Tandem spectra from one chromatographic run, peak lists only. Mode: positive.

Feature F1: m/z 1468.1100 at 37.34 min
{"ions": [[703.631,26],[704.668,28],[732.627,21],[733.638,69],[734.615,100],[735.634,62],[736.583,33],[747.658,12],[748.615,11],[749.644,10],[761.721,6],[762.781,5],[764.614,33],[765.617,30],[918.735,6],[947.724,30],[948.704,45],[1409.202,9]]}

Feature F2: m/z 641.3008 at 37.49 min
{"ions": [[267.257,68],[340.004,21],[420.253,4],[528.286,7],[583.377,8],[584.380,59],[585.387,26],[624.228,100]]}

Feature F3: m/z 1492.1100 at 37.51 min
{"ions": [[732.594,73],[733.580,90],[734.599,56],[746.622,10],[747.605,13],[748.619,9],[758.627,55],[759.607,100],[760.601,77],[772.643,7],[773.637,14],[774.639,12],[916.697,4],[942.681,6],[943.691,5],[1433.107,13]]}

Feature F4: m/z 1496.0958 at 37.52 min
{"ions": [[706.646,6],[732.578,88],[746.610,15],[764.562,100],[778.587,15],[790.596,6],[915.653,6],[947.770,6],[1437.206,6]]}

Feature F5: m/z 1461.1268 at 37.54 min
{"ions": [[703.599,58],[728.524,5],[729.590,7],[732.599,5],[754.540,5],[755.573,5],[758.579,87],[772.667,8],[915.629,8],[941.629,100]]}

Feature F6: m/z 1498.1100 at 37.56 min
{"ions": [[732.563,73],[733.593,100],[734.559,44],[746.661,8],[747.696,11],[748.685,6],[764.592,60],[765.574,95],[766.598,90],[778.627,6],[779.586,15],[780.641,11],[791.724,6],[792.626,8],[915.688,7],[917.661,7],[949.667,5],[1439.105,11]]}

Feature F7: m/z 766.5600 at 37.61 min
{"ions": [[184.019,100],[185.006,15],[525.329,5],[625.548,24]]}

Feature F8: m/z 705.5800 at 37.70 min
{"ions": [[184.073,100],[185.077,25],[186.077,11]]}

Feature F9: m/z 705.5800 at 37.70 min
{"ions": [[184.022,100],[185.039,30],[186.150,12],[687.674,15]]}

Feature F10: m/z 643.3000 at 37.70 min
{"ions": [[267.222,40],[268.239,14],[269.248,17],[340.017,6],[341.972,11],[624.764,4],[626.206,100]]}

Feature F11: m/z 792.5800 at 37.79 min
{"ions": [[184.012,100],[185.008,11],[605.586,9],[606.576,12],[607.570,70],[623.503,6],[651.552,10],[733.527,6]]}

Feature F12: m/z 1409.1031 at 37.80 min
{"ions": [[678.577,75],[692.644,10],[703.603,62],[704.608,54],[706.576,53],[707.617,67],[720.722,9],[721.609,7],[732.563,60],[746.630,8],[889.610,75],[890.708,100],[915.714,10],[1351.115,6]]}

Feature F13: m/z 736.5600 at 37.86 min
{"ions": [[183.998,100],[185.002,48],[186.010,52],[186.994,14],[595.500,9],[677.453,5]]}

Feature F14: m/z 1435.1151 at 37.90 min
{"ions": [[703.596,59],[732.582,82],[746.666,8],[915.645,100]]}

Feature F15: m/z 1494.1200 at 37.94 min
{"ions": [[732.605,37],[733.589,74],[734.594,93],[735.602,61],[736.607,23],[747.710,12],[748.670,17],[749.684,8],[758.636,26],[759.610,73],[760.608,100],[761.610,92],[762.610,39],[773.630,9],[774.653,19],[775.660,16],[943.788,6],[1435.178,15]]}

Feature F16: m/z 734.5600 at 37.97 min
{"ions": [[184.048,100],[185.044,29],[186.053,11]]}

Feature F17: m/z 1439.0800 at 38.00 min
{"ions": [[706.574,94],[707.582,85],[720.694,12],[721.585,12],[732.600,100],[733.614,100],[746.588,13],[747.664,16],[889.661,4],[890.665,6],[915.660,4],[916.686,8],[1380.020,13]]}

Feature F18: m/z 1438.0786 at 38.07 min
{"ions": [[706.598,87],[720.597,13],[732.614,100],[733.580,4],[746.633,9],[889.693,5],[915.666,6],[1379.117,7]]}

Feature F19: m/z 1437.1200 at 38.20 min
{"ions": [[678.673,9],[679.667,10],[703.657,15],[704.602,90],[705.638,85],[717.706,7],[732.647,61],[733.590,100],[734.564,41],[746.654,7],[747.563,12],[748.623,7],[758.700,20],[759.684,10],[915.747,50],[916.764,54],[917.730,64],[1378.152,11]]}

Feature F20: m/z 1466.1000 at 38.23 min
{"ions": [[707.608,4],[732.587,58],[733.592,100],[734.588,58],[746.581,8],[747.601,14],[748.610,9],[759.602,5],[760.590,5],[916.651,6],[917.730,4],[1407.076,7]]}

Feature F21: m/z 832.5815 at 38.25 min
{"ions": [[184.035,100],[648.556,4],[772.533,20],[773.534,12]]}

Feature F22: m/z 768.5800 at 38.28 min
{"ions": [[184.020,100],[185.014,26],[186.017,10],[627.553,29]]}

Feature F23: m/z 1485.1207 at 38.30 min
{"ions": [[703.627,59],[732.691,5],[752.501,5],[782.619,87],[796.731,7],[965.657,100]]}

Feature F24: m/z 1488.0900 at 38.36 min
{"ions": [[705.666,5],[706.571,78],[720.591,11],[732.668,5],[756.592,8],[782.597,100],[783.574,7],[796.618,13],[965.693,9],[966.722,4],[1429.088,7]]}

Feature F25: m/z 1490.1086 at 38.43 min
{"ions": [[732.612,90],[746.623,14],[758.598,100],[772.660,14],[915.646,5],[941.793,5],[1431.151,6]]}

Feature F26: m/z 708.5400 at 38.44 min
{"ions": [[184.018,100],[185.009,32],[186.014,15],[652.393,9]]}

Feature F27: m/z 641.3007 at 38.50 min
{"ions": [[249.243,4],[267.237,75],[340.004,22],[624.260,100]]}

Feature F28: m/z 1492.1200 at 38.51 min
{"ions": [[732.602,52],[733.592,91],[734.602,50],[746.627,9],[747.617,12],[748.576,6],[758.610,44],[759.619,100],[760.615,59],[772.676,8],[773.619,15],[774.563,7],[943.674,4],[1433.154,12]]}

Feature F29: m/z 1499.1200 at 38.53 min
{"ions": [[716.672,5],[732.667,53],[733.595,50],[746.656,11],[747.656,10],[766.631,92],[767.616,100],[780.698,10],[781.743,12],[793.717,5],[915.795,4],[916.704,6],[1440.095,10]]}

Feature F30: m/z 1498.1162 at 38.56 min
{"ions": [[732.570,51],[746.581,10],[766.578,100],[780.625,12],[792.569,9],[915.722,8],[1439.103,4]]}

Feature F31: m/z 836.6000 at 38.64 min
{"ions": [[183.992,100],[184.985,20],[186.004,4],[651.556,39]]}

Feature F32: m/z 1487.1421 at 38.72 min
{"ions": [[705.605,58],[782.572,100],[783.579,5],[784.687,6],[796.645,8],[965.643,84],[966.633,4],[967.656,6]]}

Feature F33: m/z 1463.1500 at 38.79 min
{"ions": [[705.636,62],[758.593,100],[759.672,5],[772.594,10],[941.703,90]]}

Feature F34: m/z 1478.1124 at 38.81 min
{"ions": [[720.563,88],[732.589,16],[734.580,11],[746.617,16],[758.602,100],[772.648,13],[903.719,5],[941.770,6],[1419.161,5]]}

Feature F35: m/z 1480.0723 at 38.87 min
{"ions": [[477.273,6],[720.724,37],[721.718,66],[722.608,67],[723.635,30],[734.718,41],[735.624,17],[746.518,7],[747.605,13],[748.656,18],[758.866,37],[759.665,100],[760.708,98],[761.660,62],[775.717,13],[905.627,13],[906.920,22],[1422.408,9]]}

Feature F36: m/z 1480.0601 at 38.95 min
{"ions": [[720.541,54],[721.538,79],[722.583,46],[732.626,12],[733.610,15],[734.678,17],[735.650,11],[736.607,7],[746.675,13],[747.568,15],[748.693,6],[758.605,49],[759.592,100],[760.553,54],[773.617,18],[774.665,15],[942.645,6],[1421.148,11]]}

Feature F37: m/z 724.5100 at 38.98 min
{"ions": [[359.242,18],[360.236,31],[361.255,24],[364.244,71],[365.241,100],[366.242,56],[583.538,6],[648.460,4],[668.377,24],[706.541,35]]}

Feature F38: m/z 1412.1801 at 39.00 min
{"ions": [[705.639,55],[706.620,100],[707.637,58],[720.634,5],[888.685,15],[889.700,57],[890.678,44]]}

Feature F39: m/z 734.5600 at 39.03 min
{"ions": [[184.013,100],[184.996,27],[186.001,13],[350.213,7]]}

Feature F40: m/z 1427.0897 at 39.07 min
{"ions": [[690.122,6],[705.757,30],[706.657,64],[707.643,34],[720.657,70],[721.569,87],[722.598,42],[735.646,8],[736.734,16],[805.502,5],[889.667,8],[890.666,7],[903.772,35],[904.662,100],[905.731,33],[915.749,5]]}

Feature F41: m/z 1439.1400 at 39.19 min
{"ions": [[705.636,32],[706.627,66],[707.618,41],[720.623,5],[732.592,60],[733.604,100],[734.620,57],[746.638,6],[747.652,10],[748.685,6],[915.635,29],[916.667,73],[917.662,65]]}

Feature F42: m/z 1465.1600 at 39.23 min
{"ions": [[705.595,36],[706.637,68],[707.599,39],[720.744,6],[732.596,16],[733.668,25],[758.601,50],[759.602,100],[760.598,66],[772.687,4],[773.711,10],[774.700,5],[941.682,29],[942.700,80],[943.673,62],[1406.188,6]]}

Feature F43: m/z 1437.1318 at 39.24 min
{"ions": [[705.619,57],[732.596,100],[746.616,8],[915.641,86]]}

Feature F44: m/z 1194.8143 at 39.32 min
{"ions": [[563.268,19],[619.325,23],[675.405,39],[729.292,66],[731.460,57],[785.312,100],[786.129,5],[787.514,12],[841.332,94],[842.081,4],[843.587,10],[896.863,11],[897.515,43],[899.650,12],[953.470,16]]}

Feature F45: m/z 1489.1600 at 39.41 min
{"ions": [[705.624,57],[706.594,4],[782.693,5],[783.607,7],[784.611,100],[798.729,8],[966.848,7],[967.703,88]]}

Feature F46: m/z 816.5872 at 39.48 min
{"ions": [[184.015,100],[506.381,4],[550.337,15],[631.598,25],[675.548,18]]}

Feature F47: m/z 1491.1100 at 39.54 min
{"ions": [[705.663,10],[706.596,28],[707.639,16],[732.577,87],[733.597,81],[746.600,13],[747.685,12],[758.612,88],[759.604,100],[772.635,13],[773.692,15],[784.616,33],[785.646,45],[786.633,22],[967.756,10],[968.695,32],[969.698,23],[1432.125,12]]}

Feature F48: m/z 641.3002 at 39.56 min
{"ions": [[249.266,5],[267.222,76],[339.956,24],[584.380,10],[585.415,28],[623.659,20],[624.307,100]]}

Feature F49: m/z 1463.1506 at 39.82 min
{"ions": [[704.648,5],[705.646,57],[758.622,100],[772.692,9],[941.703,80]]}

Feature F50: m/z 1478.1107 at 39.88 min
{"ions": [[720.579,89],[732.590,51],[734.607,12],[746.592,61],[758.608,100],[760.674,10],[772.632,15],[903.710,7],[929.727,4],[941.639,6],[1419.183,8]]}

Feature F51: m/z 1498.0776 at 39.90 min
{"ions": [[690.568,69],[706.579,31],[707.544,30],[708.659,12],[716.644,27],[732.653,38],[740.640,16],[758.645,22],[766.621,49],[782.673,16],[790.680,12],[791.698,29],[792.687,39],[793.700,17],[806.682,13],[808.685,100],[975.767,12],[976.795,16]]}

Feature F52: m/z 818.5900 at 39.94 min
{"ions": [[184.014,100],[184.982,17],[550.329,5],[551.353,10],[552.420,4],[633.620,13]]}

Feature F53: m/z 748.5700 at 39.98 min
{"ions": [[184.025,45],[185.024,12],[186.055,5],[359.225,26],[364.257,5],[388.240,14],[390.265,100],[607.496,6],[730.531,20]]}

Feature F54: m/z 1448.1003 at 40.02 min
{"ions": [[690.672,93],[691.584,72],[703.568,6],[704.583,11],[705.745,11],[716.641,14],[717.606,13],[732.582,12],[733.657,8],[746.680,7],[758.614,100],[759.606,99],[772.732,12],[773.669,14],[915.597,8],[929.760,9],[942.683,14],[1390.199,13]]}

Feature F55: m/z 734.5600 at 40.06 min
{"ions": [[183.999,100],[184.997,28],[186.009,11]]}

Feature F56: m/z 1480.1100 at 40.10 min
{"ions": [[690.605,68],[720.695,55],[721.617,59],[722.631,34],[732.621,48],[733.595,90],[734.670,61],[746.581,61],[747.624,100],[748.671,56],[758.626,36],[759.685,69],[760.689,63],[761.653,11],[774.745,12],[790.688,85],[804.715,12],[1421.108,21]]}

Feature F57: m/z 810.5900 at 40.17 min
{"ions": [[184.008,100],[184.971,12]]}

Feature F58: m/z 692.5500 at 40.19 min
{"ions": [[184.032,100],[185.018,21],[185.992,9],[636.477,22]]}

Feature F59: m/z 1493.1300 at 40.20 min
{"ions": [[746.614,98],[747.616,100],[760.624,20],[761.630,18],[773.630,5],[929.720,4],[930.662,8],[1434.151,7]]}

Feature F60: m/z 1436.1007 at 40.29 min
{"ions": [[690.579,83],[704.597,13],[716.676,8],[720.672,6],[746.604,100],[760.630,13],[873.712,4],[929.633,8],[1377.107,5]]}

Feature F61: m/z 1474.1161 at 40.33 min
{"ions": [[690.579,72],[704.616,12],[716.568,24],[730.608,5],[758.581,31],[772.656,5],[784.627,100],[798.684,13],[967.781,8],[1415.073,8]]}

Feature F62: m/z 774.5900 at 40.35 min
{"ions": [[184.010,100],[185.021,25],[186.018,8],[387.313,4],[388.257,11],[414.271,10],[756.544,4]]}

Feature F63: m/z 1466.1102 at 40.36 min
{"ions": [[707.659,4],[719.860,5],[720.614,83],[732.585,5],[733.610,10],[734.630,21],[746.622,100],[747.664,5],[760.599,17],[903.721,5],[929.793,5],[1407.086,7]]}

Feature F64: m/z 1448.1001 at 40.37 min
{"ions": [[690.543,90],[704.670,11],[716.572,26],[732.625,23],[746.575,5],[758.556,100],[772.669,16],[941.663,11],[1389.137,9]]}

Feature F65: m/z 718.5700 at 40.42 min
{"ions": [[184.038,100],[185.018,12],[577.554,17]]}

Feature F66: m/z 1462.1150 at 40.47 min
{"ions": [[690.587,28],[704.742,7],[716.603,92],[730.603,13],[746.597,100],[758.670,4],[760.638,13],[772.642,44],[929.716,8],[955.735,5],[1403.188,7]]}

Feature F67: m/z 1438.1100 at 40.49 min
{"ions": [[690.586,27],[691.577,47],[692.593,100],[705.694,11],[706.593,32],[718.584,10],[720.657,12],[721.575,6],[732.660,25],[733.592,8],[746.625,83],[747.612,57],[748.655,31],[760.608,15],[761.679,6],[916.738,6],[929.664,9],[1379.193,12]]}

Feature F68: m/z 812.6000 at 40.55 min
{"ions": [[184.017,100],[185.017,22],[186.010,6],[627.577,30],[753.529,16],[769.534,5]]}

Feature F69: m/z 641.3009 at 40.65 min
{"ions": [[267.218,47],[339.961,14],[529.362,9],[570.524,10],[571.492,5],[584.455,7],[585.427,100],[624.155,78]]}

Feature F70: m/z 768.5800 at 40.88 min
{"ions": [[183.994,100],[184.982,24],[185.999,7],[527.348,7],[528.336,5],[585.507,7],[625.552,5],[626.598,8],[627.549,67],[709.481,34]]}

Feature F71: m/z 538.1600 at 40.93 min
{"ions": [[281.027,9],[282.014,5],[283.028,11],[504.169,4],[505.120,36],[520.092,16],[521.148,100]]}

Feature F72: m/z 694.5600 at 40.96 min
{"ions": [[184.042,100],[185.029,33],[186.050,15],[637.470,4],[638.461,24]]}

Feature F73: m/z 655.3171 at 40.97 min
{"ions": [[263.211,7],[281.206,67],[339.931,20],[509.510,21],[531.449,9],[598.423,4],[599.382,8],[636.644,5],[638.193,100]]}

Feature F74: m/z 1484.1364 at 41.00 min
{"ions": [[692.586,78],[706.634,11],[716.609,10],[717.605,16],[718.594,62],[732.589,7],[766.597,50],[767.606,19],[768.603,14],[780.627,9],[792.628,100],[793.632,7],[794.645,5],[806.679,15],[901.799,4],[949.719,5],[975.681,8],[1425.178,9]]}

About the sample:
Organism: Homo sapiens
Acquired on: LTQ Orbitrap Velos
Preparation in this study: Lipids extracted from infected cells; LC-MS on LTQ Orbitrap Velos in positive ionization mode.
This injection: dose: MOI 5; time: 36 h post-infection; strain: 2B4; method: lipidomics, positive ionization, LTQ Orbitrap Velos; material: cells; treatment: icSARS-CoV delta ORF6 mutant infection
Study: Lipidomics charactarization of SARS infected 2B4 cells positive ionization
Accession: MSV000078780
